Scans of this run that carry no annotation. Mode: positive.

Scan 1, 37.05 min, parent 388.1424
<peaks>
- 73.0475:27
- 147.0676:4
- 191.0098:3
- 192.9774:5
- 207.0356:9
- 222.9309:3
- 248.9876:15
- 250.9637:40
- 265.0274:12
- 266.9971:74
- 267.0233:5
- 281.0434:7
- 281.0657:9
- 355.0747:100
</peaks>

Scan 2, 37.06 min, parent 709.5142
<peaks>
- 327.0836:3
- 383.1423:6
- 384.1479:12
- 439.1998:12
- 440.2027:14
- 440.2203:3
- 495.2646:22
- 496.2694:56
- 551.3153:4
- 551.3373:11
- 552.3249:44
- 607.3853:12
- 607.4319:2
- 608.3869:49
- 663.4513:9
- 664.4559:100
- 709.5110:57
</peaks>

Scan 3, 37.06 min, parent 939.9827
<peaks>
- 939.7708:4
- 939.9489:20
- 939.9957:100
- 940.0391:32
</peaks>

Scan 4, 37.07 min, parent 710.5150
<peaks>
- 440.1947:8
- 441.2098:14
- 495.2541:9
- 496.2415:8
- 496.2632:18
- 496.2814:11
- 497.2623:23
- 497.2929:8
- 551.3227:10
- 552.3198:14
- 552.3395:8
- 553.3132:16
- 553.3486:15
- 609.3898:54
- 664.4103:10
- 664.4531:11
- 665.4534:100
- 669.4528:8
</peaks>

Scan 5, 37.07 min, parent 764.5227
<peaks>
- 74.0989:6
- 101.0685:16
- 102.1277:100
- 254.8266:7
- 269.2427:18
- 495.2776:5
- 550.6144:10
- 607.3872:22
</peaks>

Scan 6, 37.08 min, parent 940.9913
<peaks>
- 198.2212:5
- 256.8277:3
- 940.9852:100
- 941.0051:29
</peaks>

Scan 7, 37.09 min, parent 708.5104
<peaks>
- 327.0791:6
- 383.1383:13
- 439.2037:26
- 495.2648:75
- 551.3262:60
- 607.3900:52
- 663.4520:100
- 708.5114:51
</peaks>

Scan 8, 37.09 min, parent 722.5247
<peaks>
- 60.0838:5
- 495.2782:35
- 663.4268:76
- 722.5278:100
</peaks>

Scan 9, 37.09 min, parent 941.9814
<peaks>
- 941.7237:4
- 941.9393:14
- 941.9776:100
- 942.0253:23
</peaks>

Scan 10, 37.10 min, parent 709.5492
<peaks>
- 327.0797:3
- 328.0864:3
- 383.1437:10
- 384.1440:7
- 439.1835:3
- 439.2043:10
- 440.2129:14
- 495.2632:29
- 496.2688:47
- 551.3253:13
- 552.3282:35
- 607.3804:5
- 607.4047:5
- 608.3898:56
- 663.4199:4
- 663.4572:4
- 663.4799:2
- 664.4495:100
</peaks>

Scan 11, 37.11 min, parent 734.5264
<peaks>
- 72.0812:71
- 439.2163:21
- 734.5251:100
</peaks>

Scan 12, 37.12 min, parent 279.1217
<peaks>
- 65.0416:4
- 77.0404:5
- 93.0334:2
- 121.0285:9
- 128.0601:3
- 149.0235:100
- 171.0394:3
- 173.0502:6
- 183.0352:3
- 201.0464:50
</peaks>

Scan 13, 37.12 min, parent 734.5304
<peaks>
- 72.0840:17
- 254.8139:3
- 734.5202:100
</peaks>

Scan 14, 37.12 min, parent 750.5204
<peaks>
- 88.0767:12
- 88.1081:3
- 196.8711:4
- 283.2599:2
- 430.7054:6
- 432.6949:4
- 439.1981:4
- 483.7073:4
- 495.2440:8
- 495.2656:9
- 551.3242:15
- 607.4023:9
- 663.4188:31
- 663.4554:41
- 750.5256:100
</peaks>

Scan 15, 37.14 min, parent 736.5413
<peaks>
- 74.0975:14
- 439.1866:4
- 495.2538:11
- 495.2730:14
- 551.3304:24
- 607.3685:5
- 607.3998:5
- 663.4449:20
- 663.4684:16
- 663.4855:13
- 664.4611:8
- 736.5361:100
</peaks>

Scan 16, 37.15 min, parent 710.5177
<peaks>
- 383.1399:4
- 384.1456:5
- 440.2115:9
- 441.2029:4
- 495.2593:7
- 496.2604:19
- 496.2804:8
- 497.2760:36
- 551.3344:4
- 552.3362:12
- 553.3382:23
- 608.3927:12
- 608.4275:4
- 609.3979:41
- 664.4398:3
- 664.4757:8
- 665.4528:100
- 710.5184:56
</peaks>

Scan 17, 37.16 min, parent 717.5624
<peaks>
- 67.0579:26
- 80.9469:14
- 389.7906:16
- 475.3493:53
- 554.4999:19
- 717.5692:100
</peaks>

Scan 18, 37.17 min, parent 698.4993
<peaks>
- 119.0819:14
- 653.4282:65
- 681.4664:100
</peaks>

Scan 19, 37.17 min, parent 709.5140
<peaks>
- 327.0781:4
- 328.0784:3
- 383.1493:6
- 384.1246:2
- 384.1460:5
- 439.2042:7
- 440.2057:17
- 495.2581:21
- 496.2687:43
- 551.3307:9
- 551.3526:2
- 552.3256:50
- 607.3837:14
- 608.3415:3
- 608.3929:46
- 663.4515:9
- 664.4547:100
- 709.5124:74
</peaks>

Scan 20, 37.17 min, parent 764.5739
<peaks>
- 101.0750:35
- 102.0870:4
- 102.1313:100
- 462.3142:8
- 607.3789:34
- 663.4483:54
- 764.5693:67
</peaks>

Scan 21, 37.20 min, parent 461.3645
<peaks>
- 108.0924:5
- 119.0850:40
- 120.0855:19
- 120.0956:11
- 135.0788:4
- 136.0856:23
- 416.2041:100
</peaks>

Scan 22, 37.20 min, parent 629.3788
<peaks>
- 91.0527:3
- 404.1404:20
- 405.1311:35
- 430.6954:11
- 516.2419:29
- 517.2462:22
- 517.2722:9
- 629.3756:100
</peaks>

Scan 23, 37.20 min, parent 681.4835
<peaks>
- 328.0744:6
- 383.1449:31
- 384.1248:12
- 439.1939:7
- 439.2220:9
- 440.2137:37
- 495.2491:7
- 495.2709:14
- 495.2831:5
- 496.2436:5
- 496.2728:46
- 551.3329:5
- 552.2993:8
- 552.3313:25
- 608.3802:16
- 608.4028:47
- 664.4258:12
- 664.4586:100
</peaks>

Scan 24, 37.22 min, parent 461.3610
<peaks>
- 79.0629:8
- 81.0746:8
- 107.0847:40
- 119.0855:100
- 120.0903:47
- 135.0822:46
- 136.0869:36
- 137.0598:29
- 149.0191:4
- 149.0277:7
- 187.1124:12
- 193.0780:12
- 282.1439:20
- 383.3330:12
- 401.3453:24
- 416.2019:12
- 416.2192:19
- 443.3431:13
</peaks>

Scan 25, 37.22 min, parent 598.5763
<peaks>
- 80.9520:16
- 255.2278:28
- 311.3147:31
- 314.7805:31
- 356.3128:100
- 513.7592:80
</peaks>

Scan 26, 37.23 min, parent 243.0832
<peaks>
- 67.0498:98
- 69.0375:11
- 98.0550:40
- 109.0614:56
- 171.0936:87
- 184.0612:54
- 184.0895:72
- 184.8883:36
- 211.0522:58
- 212.0817:39
- 226.0795:100
</peaks>

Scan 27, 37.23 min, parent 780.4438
<peaks>
- 198.8494:19
- 198.8693:10
- 254.8209:27
- 256.8140:16
- 430.6934:42
- 430.7097:25
- 432.6870:43
- 439.2073:29
- 498.3996:15
- 546.5864:24
- 548.6108:24
- 551.3330:16
- 607.3661:34
- 662.5505:70
- 663.4285:26
- 663.4581:26
- 663.4794:26
- 780.4341:100
</peaks>

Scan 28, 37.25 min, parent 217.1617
<peaks>
- 55.0599:34
- 80.9469:16
- 199.1140:100
</peaks>

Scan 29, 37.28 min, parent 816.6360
<peaks>
- 177.1062:5
- 221.1288:6
- 340.2948:2
- 469.3700:4
- 799.6140:42
- 816.6309:100
</peaks>

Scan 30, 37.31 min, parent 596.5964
<peaks>
- 283.2554:5
- 311.2809:15
- 311.3007:8
- 312.3194:10
- 312.3375:4
- 340.3459:3
- 596.5903:100
</peaks>

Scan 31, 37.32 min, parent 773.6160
<peaks>
- 133.0877:15
- 177.1091:28
- 208.0319:12
- 221.0764:32
- 258.8230:14
- 756.5931:100
</peaks>

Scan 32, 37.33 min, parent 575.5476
<peaks>
- 57.0739:4
- 175.1527:27
- 196.8673:4
- 247.2411:42
- 282.2790:100
- 294.2795:10
- 294.2861:32
- 575.5471:44
</peaks>

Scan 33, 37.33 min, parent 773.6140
<peaks>
- 177.1137:6
- 453.7835:4
- 756.6052:15
- 773.6239:100
</peaks>

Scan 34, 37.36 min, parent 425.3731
<peaks>
- 365.1749:33
- 365.1936:100
</peaks>

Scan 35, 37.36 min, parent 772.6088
<peaks>
- 89.0594:58
- 133.0822:41
- 221.0889:100
- 258.8096:32
- 314.7808:71
- 425.3283:21
- 755.5620:82
</peaks>

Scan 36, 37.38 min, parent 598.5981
<peaks>
- 80.9514:6
- 312.3080:4
- 313.3058:16
- 314.3114:12
- 356.3066:34
- 360.3351:9
- 360.3552:14
- 580.5366:11
- 580.5928:17
- 598.6019:100
</peaks>

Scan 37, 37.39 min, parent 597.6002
<peaks>
- 311.3011:7
- 312.2892:3
- 312.3354:1
- 313.3275:3
- 597.6036:100
</peaks>

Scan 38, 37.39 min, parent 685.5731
<peaks>
- 73.0499:10
- 147.0625:8
- 207.0354:9
- 208.0300:12
- 221.0883:19
- 281.0499:24
- 341.0196:61
- 341.0402:12
- 342.0103:15
- 342.0187:30
- 355.0574:39
- 356.0580:6
- 429.0648:22
- 429.0983:42
- 430.0862:64
- 685.5736:100
</peaks>

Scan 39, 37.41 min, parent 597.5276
<peaks>
- 311.3022:17
- 312.3045:100
- 313.3187:25
- 313.3421:38
- 330.3356:9
- 340.3518:35
</peaks>

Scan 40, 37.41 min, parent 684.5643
<peaks>
- 73.0523:7
- 133.0873:10
- 147.0624:23
- 207.0370:11
- 221.0777:29
- 221.0936:18
- 266.9972:25
- 267.0127:6
- 281.0497:23
- 341.0153:64
- 355.0497:11
- 355.0738:38
- 400.9870:10
- 429.0931:100
- 667.4865:9
- 667.5238:13
- 667.5522:9
- 684.5608:49
</peaks>

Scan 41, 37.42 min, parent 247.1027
<peaks>
- 83.0639:4
- 124.0868:100
- 148.0899:21
- 165.1079:17
- 173.0923:2
- 206.1332:5
</peaks>

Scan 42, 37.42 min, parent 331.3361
<peaks>
- 98.9859:100
</peaks>

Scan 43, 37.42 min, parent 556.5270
<peaks>
- 133.0882:6
- 266.2823:16
- 311.2912:25
- 520.5118:44
- 538.5344:100
</peaks>

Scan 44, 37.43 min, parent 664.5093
<peaks>
- 328.0888:23
- 383.1577:18
- 384.1523:55
- 439.2114:20
- 440.1820:13
- 440.2017:13
- 440.2154:20
- 495.1963:56
- 495.2727:66
- 496.2501:21
- 496.2649:31
- 496.2898:21
- 551.3187:22
- 551.3435:15
- 552.3341:37
- 608.3774:100
- 608.4131:31
- 664.5092:24
</peaks>

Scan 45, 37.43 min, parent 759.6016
<peaks>
- 148.0663:7
- 222.0933:18
- 281.0558:5
- 759.6126:100
</peaks>

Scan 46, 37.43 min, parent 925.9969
<peaks>
- 198.2183:15
- 926.0034:100
</peaks>

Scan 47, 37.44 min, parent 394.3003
<peaks>
- 80.9483:12
- 102.1269:46
- 150.0316:13
- 151.0217:9
- 151.0338:26
- 151.0971:34
- 162.0117:35
- 218.0714:31
- 218.0820:32
- 227.1919:31
- 323.2507:56
- 323.2640:25
- 377.3387:54
- 394.3054:100
</peaks>

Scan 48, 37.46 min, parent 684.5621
<peaks>
- 73.0498:9
- 89.0625:9
- 147.0713:10
- 207.0314:19
- 221.0846:24
- 266.9914:17
- 267.0138:9
- 281.0537:12
- 341.0189:87
- 355.0716:49
- 400.9961:20
- 429.0909:82
- 439.3051:18
- 537.4555:10
- 537.4838:17
- 551.4989:9
- 667.5273:28
- 684.5626:100
</peaks>

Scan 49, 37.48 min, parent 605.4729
<peaks>
- 605.4199:100
- 605.4643:41
- 605.4889:43
- 605.5151:58
- 605.5807:16
- 605.6293:5
</peaks>

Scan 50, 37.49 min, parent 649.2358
<peaks>
- 334.1081:2
- 334.1558:1
- 620.2552:1
- 649.2374:100
</peaks>

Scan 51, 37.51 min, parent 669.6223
<peaks>
- 255.2277:3
- 261.8947:6
- 283.2614:20
- 311.3039:4
- 312.2840:7
- 369.2281:5
- 669.6201:100
</peaks>

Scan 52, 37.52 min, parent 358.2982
<peaks>
- 91.0514:34
- 174.0129:48
- 186.1301:49
- 215.0320:40
- 340.3434:83
- 340.3746:67
- 341.0886:75
- 341.1037:100
</peaks>

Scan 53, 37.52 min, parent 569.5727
<peaks>
- 208.9000:4
- 233.9722:7
- 283.2497:5
- 283.2639:19
- 311.2933:11
- 313.3225:5
- 443.3180:10
- 569.5729:100
</peaks>

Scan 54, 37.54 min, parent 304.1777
<peaks>
- 58.0680:14
- 65.0404:6
- 91.0546:78
- 113.0567:9
- 188.0291:3
- 212.2374:100
</peaks>

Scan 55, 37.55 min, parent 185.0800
<peaks>
- 57.9375:68
- 58.9454:27
- 74.9399:4
- 84.9452:9
- 85.9416:16
- 98.9611:100
- 99.9711:22
- 103.0524:6
- 114.9558:22
- 115.9664:11
- 126.9686:18
- 143.9605:13
</peaks>

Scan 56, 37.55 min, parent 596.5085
<peaks>
- 89.0586:7
- 133.0825:4
- 283.2602:10
- 284.2979:13
- 311.2943:70
- 312.3258:100
- 327.2008:21
- 385.3705:11
- 579.4771:14
- 579.5021:43
- 596.5018:65
</peaks>

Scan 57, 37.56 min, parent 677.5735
<peaks>
- 677.4419:3
- 677.4808:12
- 677.5294:22
- 677.5803:100
- 677.6288:7
</peaks>

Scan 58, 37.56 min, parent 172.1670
<peaks>
- 57.9361:11
- 70.0654:37
- 81.0677:100
- 142.0612:35
- 157.0934:74
</peaks>

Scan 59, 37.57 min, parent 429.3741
<peaks>
- 67.0568:3
- 69.0757:9
- 83.0871:6
- 95.0883:6
- 97.1071:6
- 105.0642:7
- 149.1250:8
- 321.3120:15
- 338.3112:12
- 338.3402:100
- 393.3527:8
- 411.3748:7
- 429.3746:82
</peaks>

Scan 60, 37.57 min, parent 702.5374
<peaks>
- 177.1109:4
- 702.5468:100
</peaks>

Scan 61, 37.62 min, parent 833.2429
<peaks>
- 73.0488:12
- 207.0257:52
- 221.0839:32
- 281.0364:24
- 281.0491:100
- 282.0468:24
- 355.0570:41
- 356.0735:14
</peaks>

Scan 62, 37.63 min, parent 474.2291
<peaks>
- 280.1041:2
- 323.1317:4
- 324.1237:6
- 336.1369:2
- 338.1208:5
- 339.1190:4
- 340.1287:15
- 341.1292:4
- 352.1292:7
- 353.1207:2
- 426.1608:4
- 429.1914:5
- 441.1949:4
- 443.2108:2
- 445.2349:3
- 457.2079:2
- 457.2275:2
- 474.2257:100
</peaks>

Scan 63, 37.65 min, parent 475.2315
<peaks>
- 149.0190:22
- 149.0323:19
- 307.1121:6
- 323.1343:19
- 326.1144:6
- 327.1397:19
- 339.0986:7
- 339.1291:20
- 340.1181:46
- 340.1494:20
- 341.1226:56
- 341.1457:39
- 353.1187:10
- 353.1501:20
- 355.1370:100
- 355.1566:53
- 427.1723:7
- 460.1990:8
</peaks>

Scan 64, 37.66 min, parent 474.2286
<peaks>
- 134.0961:3
- 282.1343:2
- 308.1070:2
- 323.1365:3
- 324.0875:3
- 325.1096:3
- 337.1042:4
- 338.1199:8
- 339.1012:1
- 340.1338:15
- 341.1426:7
- 352.1316:4
- 352.1455:5
- 353.1539:8
- 440.1781:2
- 441.1839:2
- 457.2306:5
- 474.2316:100
</peaks>

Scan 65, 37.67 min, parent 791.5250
<peaks>
- 256.8264:12
- 509.2593:25
- 537.2809:17
- 619.4116:9
- 745.5607:100
</peaks>

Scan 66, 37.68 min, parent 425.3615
<peaks>
- 281.1219:5
- 365.1931:33
- 425.3659:100
</peaks>

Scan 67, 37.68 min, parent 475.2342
<peaks>
- 121.0880:3
- 134.0938:1
- 149.0222:3
- 149.0311:2
- 307.1306:4
- 324.1104:10
- 325.1085:1
- 326.0851:4
- 326.1016:6
- 340.1324:5
- 341.1396:3
- 353.1426:10
- 355.1378:16
- 355.1597:2
- 443.1975:3
- 457.2186:11
- 460.2055:2
- 475.2338:100
</peaks>

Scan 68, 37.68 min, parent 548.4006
<peaks>
- 165.0280:7
- 193.0126:100
- 194.0161:50
- 305.1382:90
- 306.1452:88
- 324.1549:10
</peaks>

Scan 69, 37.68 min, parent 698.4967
<peaks>
- 119.0800:4
- 119.0872:15
- 239.2397:23
- 385.2953:34
- 425.3264:19
- 439.3480:2
- 453.3671:2
- 501.3405:10
- 519.3566:57
- 519.3955:14
- 653.4124:7
- 653.4354:17
- 653.4606:6
- 681.4557:7
- 698.5018:100
</peaks>

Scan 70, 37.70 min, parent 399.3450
<peaks>
- 55.0585:33
- 80.9488:9
- 101.0631:100
- 149.0226:24
- 175.0078:51
- 193.1223:27
</peaks>

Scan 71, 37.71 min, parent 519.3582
<peaks>
- 221.0787:30
- 281.0524:100
- 326.9818:18
</peaks>

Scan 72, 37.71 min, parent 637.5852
<peaks>
- 100.0785:5
- 282.2787:20
- 283.2701:1
- 338.3007:19
- 637.5801:100
</peaks>

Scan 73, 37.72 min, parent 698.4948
<peaks>
- 80.9482:4
- 109.1006:6
- 119.0825:12
- 119.0904:5
- 239.2234:9
- 239.2385:14
- 311.2578:14
- 385.2692:4
- 385.2943:100
- 501.3395:13
- 519.3712:69
- 653.4260:46
- 653.4537:26
</peaks>

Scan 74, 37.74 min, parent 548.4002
<peaks>
- 137.0252:2
- 165.0185:7
- 193.0124:66
- 194.0169:26
- 305.1372:100
- 306.1421:95
- 323.1457:8
- 324.1592:6
- 436.2851:4
</peaks>

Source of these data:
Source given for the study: vinegar
Instrument: Agilent 5977B,  TripleTOF5600
Material: commercial vinegar
Study: Comprehensive Metabolomic Comparison of Five Cereal Vinegars Using Non-Targeted and Chemical Isotope Labeling LC-MS Analysis
